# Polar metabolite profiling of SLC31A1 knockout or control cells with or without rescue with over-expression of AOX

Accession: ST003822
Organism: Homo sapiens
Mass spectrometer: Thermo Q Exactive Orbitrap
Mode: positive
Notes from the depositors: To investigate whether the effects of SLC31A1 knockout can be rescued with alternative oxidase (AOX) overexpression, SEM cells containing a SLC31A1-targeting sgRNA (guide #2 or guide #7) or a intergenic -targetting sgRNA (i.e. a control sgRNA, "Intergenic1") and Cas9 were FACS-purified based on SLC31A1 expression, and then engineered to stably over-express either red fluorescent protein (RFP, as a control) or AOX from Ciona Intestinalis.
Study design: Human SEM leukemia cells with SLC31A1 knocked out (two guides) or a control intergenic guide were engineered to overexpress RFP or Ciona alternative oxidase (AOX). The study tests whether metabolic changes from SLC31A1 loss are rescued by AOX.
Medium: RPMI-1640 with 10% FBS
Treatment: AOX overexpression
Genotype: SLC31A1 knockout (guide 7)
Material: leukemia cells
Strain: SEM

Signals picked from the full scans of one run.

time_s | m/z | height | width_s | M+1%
491 | 289.102 | 8.5e4 | 31 | -
491 | 421.334 | 7.1e4 | 34 | -
491 | 160.133 | 7.1e4 | 33 | -
493 | 166.090 | 2.5e5 | 25 | -
493 | 347.057 | 2.1e5 | 25 | -
493 | 366.138 | 1.8e5 | 36 | -
493 | 203.056 | 1.3e5 | 37 | -
493 | 361.074 | 8.5e4 | 45 | -
493 | 192.119 | 8.1e4 | 10 | -
494 | 141.999 | 3.9e5 | 18 | -
494 | 291.068 | 3.9e5 | 18 | -
494 | 236.014 | 8.8e4 | 28 | -
494 | 387.089 | 8.1e4 | 28 | -
494 | 212.055 | 5.8e4 | 15 | -
496 | 332.075 | 2.1e5 | 12 | -
496 | 123.989 | 1.2e5 | 12 | -
496 | 270.108 | 1.0e5 | 22 | -
496 | 303.100 | 9.9e4 | 16 | -
496 | 563.108 | 7.3e4 | 9 | -
496 | 385.073 | 5.2e4 | 12 | -
497 | 230.140 | 8.2e4 | 33 | -
497 | 314.085 | 7.4e4 | 14 | -
497 | 340.075 | 7.4e4 | 11 | -
499 | 165.066 | 8.2e4 | 30 | -
500 | 178.071 | 3.0e5 | 37 | -
500 | 274.092 | 2.1e5 | 24 | -
500 | 584.144 | 1.8e5 | 16 | -
500 | 344.107 | 1.7e5 | 14 | -
500 | 396.112 | 1.7e5 | 71 | -
500 | 261.072 | 1.2e5 | 27 | -
500 | 628.131 | 1.1e5 | 30 | -
500 | 228.050 | 6.0e4 | 13 | -
502 | 191.103 | 2.9e5 | 9 | -
502 | 349.123 | 2.0e5 | 15 | -
502 | 232.101 | 1.9e5 | 40 | -
502 | 205.082 | 1.7e5 | 22 | -
502 | 231.047 | 1.4e5 | 9 | -
502 | 346.112 | 1.4e5 | 31 | -
502 | 143.045 | 1.1e5 | 39 | -
502 | 186.059 | 9.0e4 | 12 | -
502 | 275.124 | 7.3e4 | 9 | -
502 | 172.116 | 6.7e4 | 24 | -
502 | 168.049 | 6.1e4 | 9 | -
503 | 225.048 | 1.0e5 | 9 | -
503 | 595.112 | 9.7e4 | 22 | -
503 | 431.057 | 8.7e4 | 9 | -
503 | 205.118 | 7.4e4 | 9 | -
503 | 263.123 | 6.6e4 | 24 | -
505 | 276.118 | 6.5e4 | 27 | -
505 | 435.116 | 5.2e4 | 7 | -
506 | 310.112 | 2.9e5 | 16 | -
506 | 197.056 | 1.8e5 | 15 | -
506 | 512.160 | 1.4e5 | 16 | -
506 | 333.059 | 1.3e5 | 13 | -
506 | 420.318 | 5.7e4 | 15 | -
508 | 107.065 | 3.6e5 | 13 | -
508 | 78.067 | 3.5e5 | 10 | -
508 | 196.073 | 2.4e5 | 22 | -
508 | 218.113 | 2.2e5 | 24 | -
508 | 88.112 | 1.8e5 | 19 | -
508 | 391.097 | 1.3e5 | 12 | -
508 | 196.064 | 1.3e5 | 10 | -
508 | 328.103 | 1.2e5 | 12 | -
508 | 124.073 | 1.1e5 | 10 | -
508 | 556.148 | 9.3e4 | 52 | -
508 | 338.097 | 9.1e4 | 25 | -
508 | 178.123 | 9.1e4 | 24 | -
508 | 530.171 | 7.8e4 | 7 | -
508 | 395.106 | 7.4e4 | 13 | -
508 | 532.132 | 7.3e4 | 9 | -
508 | 199.060 | 7.1e4 | 9 | -
508 | 432.123 | 6.4e4 | 19 | -
509 | 363.069 | 2.6e5 | 12 | -
509 | 292.102 | 2.5e5 | 58 | -
509 | 358.114 | 2.0e5 | 10 | -
509 | 431.078 | 1.2e5 | 62 | -
509 | 132.058 | 1.2e5 | 16 | -
509 | 356.098 | 4.8e4 | 6 | -
511 | 540.156 | 8.6e4 | 9 | -
511 | 401.212 | 7.7e4 | 12 | -
511 | 211.019 | 7.4e4 | 13 | -
511 | 322.123 | 6.7e4 | 12 | -
511 | 455.121 | 6.5e4 | 18 | -
511 | 542.171 | 6.1e4 | 13 | -
512 | 176.092 | 2.4e5 | 13 | -
512 | 394.132 | 1.7e5 | 13 | -
512 | 524.161 | 1.5e5 | 13 | -
512 | 568.148 | 1.3e5 | 10 | -
512 | 293.010 | 7.0e4 | 13 | -
512 | 306.098 | 6.4e4 | 7 | -
512 | 84.064 | 6.3e4 | 15 | -
512 | 157.134 | 5.1e4 | 12 | -
514 | 367.037 | 2.4e5 | 18 | -
514 | 365.070 | 1.2e5 | 12 | -
514 | 424.143 | 1.1e5 | 13 | -
514 | 269.099 | 1.0e5 | 34 | -
514 | 368.117 | 1.0e5 | 28 | -
514 | 157.074 | 8.6e4 | 15 | -
514 | 161.165 | 7.7e4 | 19 | -
514 | 213.160 | 7.3e4 | 30 | -
